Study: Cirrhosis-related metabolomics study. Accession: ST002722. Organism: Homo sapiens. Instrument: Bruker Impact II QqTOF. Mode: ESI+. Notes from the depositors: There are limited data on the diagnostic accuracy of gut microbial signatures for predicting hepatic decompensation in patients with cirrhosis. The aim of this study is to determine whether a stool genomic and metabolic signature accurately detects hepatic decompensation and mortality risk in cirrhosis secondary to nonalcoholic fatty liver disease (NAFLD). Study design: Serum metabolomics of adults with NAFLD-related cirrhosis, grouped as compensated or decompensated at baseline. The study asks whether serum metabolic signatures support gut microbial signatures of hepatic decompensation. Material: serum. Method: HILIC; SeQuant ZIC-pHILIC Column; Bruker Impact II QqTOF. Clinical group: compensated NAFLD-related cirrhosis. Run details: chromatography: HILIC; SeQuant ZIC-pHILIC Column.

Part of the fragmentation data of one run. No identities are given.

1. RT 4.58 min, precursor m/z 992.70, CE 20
1) 104.11,14
2) 184.08,22
3) 496.35,200
4) 497.35,58
5) 498.35,9
6) 599.45,19
7) 989.67,64
8) 990.67,50
9) 992.69,999

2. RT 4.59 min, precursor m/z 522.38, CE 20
1) 104.11,631
2) 184.08,999
3) 185.08,44
4) 520.35,188
5) 522.36,274

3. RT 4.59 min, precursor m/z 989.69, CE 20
1) 104.11,63
2) 184.08,43
3) 494.33,43
4) 496.35,999
5) 497.35,245
6) 599.45,129
7) 600.45,44
8) 989.67,620

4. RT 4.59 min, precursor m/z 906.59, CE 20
1) 496.35,999
2) 497.35,269
3) 498.35,56

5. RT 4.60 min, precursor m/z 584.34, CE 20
1) 104.11,343
2) 155.02,218
3) 184.08,535
4) 297.13,238
5) 341.31,172
6) 524.38,603
7) 566.33,665
8) 567.34,245
9) 568.34,227
10) 582.25,340
11) 584.26,999
12) 584.34,342

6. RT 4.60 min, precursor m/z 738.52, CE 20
1) 87.05,301
2) 89.06,999
3) 103.08,718
4) 129.09,301
5) 133.09,819
6) 147.11,374
7) 159.14,305
8) 191.13,420
9) 496.35,360

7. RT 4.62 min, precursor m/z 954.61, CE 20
1) 496.35,999
2) 497.35,233
3) 520.34,150
4) 521.35,55
5) 522.36,135
6) 523.37,49
7) 524.38,241

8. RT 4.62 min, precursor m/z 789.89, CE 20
1) 87.05,375
2) 89.06,999
3) 103.08,459
4) 133.09,834
5) 147.11,463
6) 191.13,496

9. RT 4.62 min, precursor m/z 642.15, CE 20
1) 89.06,126
2) 642.16,999

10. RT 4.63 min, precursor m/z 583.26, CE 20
1) 104.11,102
2) 155.02,59
3) 184.08,155
4) 297.13,136
5) 341.31,71
6) 524.38,209
7) 525.39,50
8) 566.33,155
9) 567.33,57
10) 568.35,104
11) 583.26,999
12) 583.33,63

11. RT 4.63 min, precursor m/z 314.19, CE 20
1) 87.05,213
2) 89.06,683
3) 103.04,999
4) 133.09,268
5) 297.16,699

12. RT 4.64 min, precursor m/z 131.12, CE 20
1) 86.10,999

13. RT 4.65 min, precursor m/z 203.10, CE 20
1) 125.10,999
2) 189.12,939

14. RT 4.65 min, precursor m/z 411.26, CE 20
1) 313.28,999

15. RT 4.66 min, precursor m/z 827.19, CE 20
1) 89.06,999
2) 103.08,471
3) 133.09,542
4) 147.11,389
5) 496.35,617

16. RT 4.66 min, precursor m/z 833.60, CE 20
1) 89.06,999
2) 101.07,341
3) 103.08,418
4) 133.09,416
5) 191.13,399
6) 496.35,352

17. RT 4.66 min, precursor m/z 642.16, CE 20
1) 89.06,165
2) 642.16,999

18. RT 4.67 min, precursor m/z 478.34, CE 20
1) 86.10,123
2) 104.11,999
3) 184.08,387
4) 240.11,53
5) 361.28,66
6) 464.32,49
7) 478.34,44

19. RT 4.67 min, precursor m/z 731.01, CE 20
1) 87.08,229
2) 89.06,999
3) 103.08,349
4) 133.09,344
5) 147.11,428
6) 177.12,242
7) 184.08,424

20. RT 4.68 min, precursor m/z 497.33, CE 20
1) 104.11,553
2) 184.08,999
3) 185.08,53
4) 478.34,44
5) 497.35,214

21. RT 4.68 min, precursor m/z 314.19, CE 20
1) 87.05,290
2) 89.06,675
3) 103.04,999
4) 131.08,165
5) 133.09,252
6) 147.07,126
7) 177.12,217
8) 251.15,216
9) 279.15,119
10) 297.16,564

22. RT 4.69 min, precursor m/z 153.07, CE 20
1) 92.05,700
2) 108.05,476
3) 109.08,999
4) 128.08,495
5) 136.04,937
6) 153.07,770

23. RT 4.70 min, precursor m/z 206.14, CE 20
1) 83.09,334
2) 97.10,610
3) 125.10,754
4) 171.11,999
5) 189.12,577

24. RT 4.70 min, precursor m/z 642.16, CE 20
1) 89.06,96
2) 642.16,999

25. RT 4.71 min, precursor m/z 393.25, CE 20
1) 155.02,999

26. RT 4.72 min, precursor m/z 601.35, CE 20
1) 155.02,94
2) 341.31,999
3) 342.31,222
4) 583.33,306

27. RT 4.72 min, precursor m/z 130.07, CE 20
1) 86.10,531
2) 130.07,999

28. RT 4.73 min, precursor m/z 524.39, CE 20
1) 104.11,757
2) 105.11,41
3) 184.08,999
4) 185.08,58
5) 506.37,47
6) 522.36,345
7) 524.38,855

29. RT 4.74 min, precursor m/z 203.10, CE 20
1) 125.10,999
2) 171.11,789
3) 189.12,692

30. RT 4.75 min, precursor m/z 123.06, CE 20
1) 80.05,851
2) 96.05,225
3) 123.06,999

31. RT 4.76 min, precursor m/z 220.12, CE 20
1) 79.06,255
2) 85.03,686
3) 93.07,253
4) 103.04,193
5) 107.05,293
6) 121.07,999
7) 149.07,884
8) 167.08,510
9) 185.09,533
10) 203.10,311

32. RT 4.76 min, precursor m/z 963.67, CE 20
1) 468.32,117
2) 496.35,303
3) 524.38,254
4) 525.38,116
5) 963.65,999

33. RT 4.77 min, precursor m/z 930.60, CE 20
1) 496.35,999
2) 497.35,294
3) 520.35,50
4) 522.36,56
5) 524.38,97

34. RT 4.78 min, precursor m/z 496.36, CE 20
1) 104.11,572
2) 184.08,999
3) 185.08,49
4) 478.34,46
5) 496.35,802

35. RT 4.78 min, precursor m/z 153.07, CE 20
1) 92.05,317
2) 108.05,457
3) 109.08,493
4) 128.07,288
5) 136.04,667
6) 153.07,999

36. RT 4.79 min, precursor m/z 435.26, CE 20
1) 155.01,999
2) 337.28,762

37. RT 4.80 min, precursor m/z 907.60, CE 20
1) 496.35,999
2) 497.35,256

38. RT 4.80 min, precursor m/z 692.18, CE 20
1) 89.06,999
2) 103.08,344
3) 133.09,905
4) 147.11,480
5) 161.12,356

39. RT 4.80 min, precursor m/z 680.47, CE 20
1) 89.06,872
2) 103.08,347
3) 133.09,385
4) 147.11,265
5) 177.12,252
6) 191.13,250
7) 663.46,999
8) 664.46,475

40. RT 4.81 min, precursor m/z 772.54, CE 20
1) 87.08,271
2) 89.06,999
3) 103.08,465
4) 133.09,469
5) 147.11,404
6) 177.12,243
7) 191.13,337
8) 583.26,317
